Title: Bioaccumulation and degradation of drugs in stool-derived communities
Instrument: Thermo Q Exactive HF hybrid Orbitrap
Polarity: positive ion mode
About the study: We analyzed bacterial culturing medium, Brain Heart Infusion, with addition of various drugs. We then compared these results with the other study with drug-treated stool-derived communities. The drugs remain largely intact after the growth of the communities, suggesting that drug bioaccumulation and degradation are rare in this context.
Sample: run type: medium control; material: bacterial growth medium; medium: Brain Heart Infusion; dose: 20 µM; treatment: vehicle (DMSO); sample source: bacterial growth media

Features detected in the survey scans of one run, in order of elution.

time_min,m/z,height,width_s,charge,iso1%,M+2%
3.02,279.6773,6.6e5,3,-,-,-
3.02,409.7346,6.4e5,3,2,47,-
3.02,349.2080,6.2e5,3,-,-,-
3.02,374.2148,6.0e5,4,-,-,-
3.02,233.1245,5.9e5,5,-,-,-
3.02,287.2441,5.8e5,3,-,-,-
3.02,349.2167,5.2e5,2,2,45,-
3.02,434.2373,4.5e5,2,-,-,-
3.02,459.2566,4.1e5,3,-,-,-
3.02,256.6446,4.0e5,3,-,-,-
3.02,342.1408,3.9e5,3,-,-,-
3.02,323.2003,3.7e5,3,-,-,-
3.02,649.8194,1.6e6,3,2,66,-
3.02,205.1184,1.5e6,3,-,-,-
3.02,551.2311,1.2e6,2,1,19,-
3.02,377.2031,9.4e5,3,-,-,-
3.02,360.1988,8.0e5,4,-,-,-
3.02,473.3448,7.3e5,3,-,-,-
3.02,237.1758,6.6e5,3,2,38,-
3.02,405.2101,6.5e5,2,-,-,-
3.02,244.1240,6.4e5,3,-,-,-
3.02,287.1772,5.9e5,3,-,-,-
3.02,287.6727,5.9e5,2,-,-,-
3.02,525.3152,5.2e5,3,-,-,-
3.02,294.6896,4.7e5,2,-,-,-
3.02,418.2049,4.4e5,4,-,-,-
3.02,803.3773,4.3e5,2,-,-,-
3.02,448.2397,4.1e5,3,-,-,-
3.02,287.6811,4.0e5,3,-,-,-
3.03,591.2939,4.1e6,2,2,59,-
3.03,387.7125,2.6e6,3,2,39,-
3.03,199.1316,2.1e6,3,2,19,-
3.03,201.6449,1.7e6,3,2,18,-
3.03,404.2271,1.3e6,3,2,32,-
3.03,271.1038,1.1e6,3,-,-,-
3.03,215.6480,1.0e6,3,2,14,-
3.03,526.7728,7.9e5,2,2,67,-
3.03,489.1150,6.9e5,2,-,-,-
3.03,618.3092,6.6e5,3,-,-,-
3.03,414.2166,6.5e5,4,2,63,-
3.03,258.6789,5.4e5,3,-,-,-
3.03,294.6763,5.3e5,2,-,-,-
3.03,298.6854,5.3e5,2,-,-,-
3.03,363.1990,4.7e5,3,-,-,-
3.03,315.6880,4.5e5,3,-,-,-
3.03,373.6824,4.4e5,2,-,-,-
3.03,286.6848,4.2e5,4,-,-,-
3.03,369.7347,3.8e5,2,-,-,-
3.03,238.1550,3.7e5,2,-,-,-
3.03,192.1238,3.6e5,4,-,-,-
3.03,321.2084,3.6e5,3,-,-,-
3.04,289.1619,3.4e6,2,-,-,-
3.04,290.1459,3.2e6,2,-,-,-
3.04,325.1475,1.6e6,2,2,32,-
3.04,335.1925,1.3e6,2,-,-,-
3.04,374.2763,1.3e6,3,1,25,-
3.04,376.2191,1.2e6,3,-,-,-
3.04,213.2075,1.0e6,4,-,-,-
3.04,332.1930,9.9e5,4,-,-,-
3.04,252.1626,7.8e5,3,-,-,-
3.04,383.2402,7.8e5,3,1,26,-
3.04,402.2825,7.6e5,3,-,-,-
3.04,391.1938,7.0e5,2,-,-,-
3.04,273.1736,6.8e5,3,-,-,-
3.04,366.2127,5.5e5,2,-,-,-
3.04,272.6822,5.2e5,3,-,-,-
3.04,390.2107,4.9e5,3,-,-,-
3.04,307.2054,4.8e5,2,-,-,-
3.04,292.1634,4.4e5,2,-,-,-
3.04,309.6946,4.2e5,3,-,-,-
3.04,433.2405,3.9e5,3,-,-,-
3.04,408.2093,3.7e5,5,-,-,-
3.04,512.2474,3.5e5,2,-,-,-
3.04,98.5944,3.2e5,3,-,-,-
3.04,404.2139,4.5e6,2,-,-,-
3.04,517.3347,3.2e6,3,1,23,-
3.04,518.2654,2.4e6,3,2,48,-
3.04,362.2035,2.2e6,2,-,-,-
3.04,295.1501,1.4e6,4,1,12,-
3.04,363.1874,1.3e6,3,1,19,-
3.04,266.1660,1.3e6,3,2,26,-
3.04,380.2029,1.1e6,3,-,-,-
3.04,237.1635,9.3e5,4,2,22,-
3.04,187.6417,9.3e5,3,2,29,-
3.04,291.1662,8.4e5,3,-,-,-
3.04,432.2201,7.9e5,2,-,-,-
3.04,623.2155,6.0e5,3,-,-,-
3.04,319.1725,5.7e5,3,-,-,-
3.04,347.1674,3.3e5,2,-,-,-
3.04,314.2007,3.2e5,2,-,-,-
3.05,146.1652,1.9e6,3,-,-,-
3.05,173.1342,1.1e6,3,-,-,-
3.05,391.1819,7.9e5,2,-,-,-
3.05,252.1693,7.3e5,3,-,-,-
3.05,265.6742,5.3e5,3,-,-,-
3.05,410.2135,5.3e5,3,-,-,-
3.05,476.7108,4.5e5,2,-,-,-
3.05,419.2135,3.4e5,3,2,76,-
3.05,280.6807,3.3e5,3,-,-,-
3.05,475.3244,3.2e5,3,-,-,-
3.06,349.1720,2.4e6,2,1,15,-
3.06,390.1984,1.5e6,2,-,-,-
3.06,259.6274,1.5e6,3,2,25,-
3.06,118.0653,1.3e6,3,-,-,-
3.06,377.1668,7.4e5,2,-,-,-
3.06,238.1656,6.8e5,3,2,22,-
3.06,518.2467,5.3e5,2,-,-,-
3.06,551.1948,5.1e5,2,-,-,-
3.06,308.1586,4.8e5,2,-,-,-
3.06,388.7129,4.7e5,3,-,-,-
3.06,401.2630,4.3e5,3,2,39,-
3.06,389.2145,4.3e5,3,-,-,-
3.06,515.2633,4.0e5,3,2,70,-
3.06,291.1555,3.9e5,4,-,-,-
3.06,230.1557,3.6e5,3,-,-,-
3.06,250.1588,3.6e5,2,-,-,-
3.06,485.9737,3.4e5,2,3,103,-
3.06,321.1766,3.4e5,2,-,-,-
3.06,366.1870,3.3e5,3,-,-,-
3.06,491.7882,1.8e6,3,2,48,-
3.06,300.1974,6.3e5,3,-,-,-
3.06,200.6370,6.3e5,3,-,-,-
3.06,401.8952,4.8e5,2,-,-,-
3.06,587.8028,4.6e5,2,-,-,-
3.06,236.1555,3.4e5,2,-,-,-
3.06,243.1510,3.4e5,2,-,-,-
3.07,328.1943,7.9e5,3,3,59,-
3.07,420.7145,6.4e5,3,2,49,-
3.07,156.5927,4.6e5,3,-,-,-
3.07,587.3096,4.1e5,3,-,-,-
3.07,373.1775,3.6e5,2,-,-,-
3.08,151.0353,1.1e6,4,1,12,16
3.08,484.7803,4.0e5,3,2,51,-
3.08,187.6292,7.8e5,3,-,-,-
3.08,380.2170,7.2e5,3,2,51,-
3.08,142.5896,5.6e5,3,-,-,-
3.08,261.0371,4.9e5,2,-,-,-
3.08,201.6324,4.2e5,3,-,-,-
3.08,173.6261,4.1e5,3,-,-,-
3.09,352.1176,9.9e5,2,-,-,-
3.09,202.6345,3.8e5,3,-,-,-
3.09,374.2512,3.4e5,3,-,-,-
3.10,90.0554,3.0e6,4,-,-,-
3.10,166.1137,1.4e6,3,-,-,-
3.10,152.1107,9.5e5,3,2,12,-
3.10,346.2451,6.1e5,3,-,-,-
3.10,312.1780,5.7e5,5,-,-,-
3.10,477.7726,4.7e5,3,2,36,-
3.10,216.6319,3.4e5,3,-,-,-
3.11,275.2080,3.7e6,3,1,13,-
3.11,303.2141,2.5e6,3,1,12,-
3.11,118.0653,1.4e6,3,-,-,-
3.11,412.2305,5.5e5,3,-,-,-
3.11,376.2557,3.8e5,3,-,-,-
3.11,266.6582,1.3e6,3,2,30,-
3.11,532.3094,5.0e5,3,1,22,-
3.12,362.2400,4.1e5,3,-,-,-
3.13,357.6935,7.9e5,4,2,34,-
3.13,72.0813,2.2e6,5,-,-,-
3.14,380.2352,5.8e5,3,2,40,-
3.15,426.2230,1.5e6,3,2,37,-
3.15,322.1749,4.6e5,6,-,-,-
3.15,284.4846,3.6e5,3,3,42,-
3.16,260.8055,5.2e5,3,3,53,-
3.16,390.7045,2.3e6,3,2,37,-
3.16,118.0654,1.8e6,4,-,-,-
3.16,308.2181,3.7e5,11,-,-,-
3.21,72.0813,2.2e6,5,-,-,-
3.21,129.1388,4.6e5,15,-,-,-
3.23,90.0554,4.2e6,6,-,-,-
3.24,203.2232,5.1e5,9,1,12,-
3.25,72.0813,2.2e6,3,-,-,-
3.25,136.0619,3.6e5,13,-,-,-
3.25,90.0554,3.6e6,2,-,-,-
3.26,118.0654,2.1e6,5,-,-,-
3.28,167.0129,7.7e5,15,1,8,-
3.28,159.9692,4.6e5,32,-,-,-
3.28,114.0916,1.2e6,15,-,-,-
3.29,86.0605,1.0e6,3,-,-,-
3.30,104.0709,1.4e6,29,-,-,-
3.31,125.9864,1.0e6,15,-,-,-
3.33,214.1002,4.2e5,18,-,-,-
3.34,100.0760,1.1e6,8,-,-,-
3.34,242.9827,3.8e5,20,-,-,-
3.34,72.0813,2.1e6,2,-,-,-
3.34,86.0605,1.0e6,7,-,-,-
3.34,126.0551,4.4e5,35,-,-,-
3.36,95.0495,7.1e5,22,1,11,-
3.36,426.2229,5.9e5,9,-,-,-
3.37,74.0969,1.8e6,6,-,-,-
3.37,214.1016,4.2e5,15,-,-,-
3.37,144.0656,3.7e5,31,-,-,-
3.37,114.0916,1.2e6,6,-,-,-
3.38,60.0450,1.2e6,3,-,-,-
3.39,90.0554,4.6e6,8,-,-,-
3.39,61.0402,1.0e6,15,-,-,-
3.40,214.0802,3.9e5,6,-,-,-
3.41,90.0555,3.4e6,3,-,-,-
3.41,118.0654,2.6e6,10,-,-,-
3.41,216.0949,3.3e5,29,-,-,-
3.42,215.0163,3.5e5,23,-,-,-
3.43,86.0605,9.7e5,7,1,8,-
3.44,107.0706,9.9e5,26,-,-,-
3.45,89.0601,5.5e5,34,-,-,-
3.46,60.0450,1.4e6,3,-,-,-
3.46,113.9639,3.9e5,32,-,-,-
3.48,61.0402,1.2e6,4,-,-,-
3.48,88.1125,5.5e5,6,-,-,-
3.48,114.0916,1.3e6,8,-,-,-
3.51,118.0656,1.9e6,3,-,-,-
3.52,60.0450,1.3e6,3,-,-,-
3.53,124.0871,7.3e5,13,-,-,-
3.54,74.0970,1.3e6,4,-,-,-
3.54,100.0760,1.2e6,4,-,-,-
3.55,72.0813,1.9e6,5,-,-,-
3.57,60.0450,1.5e6,8,-,-,-
3.58,100.0760,1.2e6,6,-,-,-
3.58,61.0402,1.2e6,8,-,-,-
3.63,537.5355,4.8e5,10,-,-,-
3.66,100.0761,1.1e6,2,-,-,-
3.66,72.0813,2.0e6,5,-,-,-
3.66,60.0450,1.6e6,4,-,-,-
3.66,61.0402,1.1e6,4,-,-,-
3.66,88.1125,7.8e5,12,-,-,-
3.70,102.1280,1.2e6,20,-,-,-
3.74,88.1125,7.8e5,4,-,-,-
3.75,60.0450,1.7e6,3,-,-,-
3.76,61.0402,1.3e6,5,-,-,-
3.78,61.0402,1.3e6,2,-,-,-
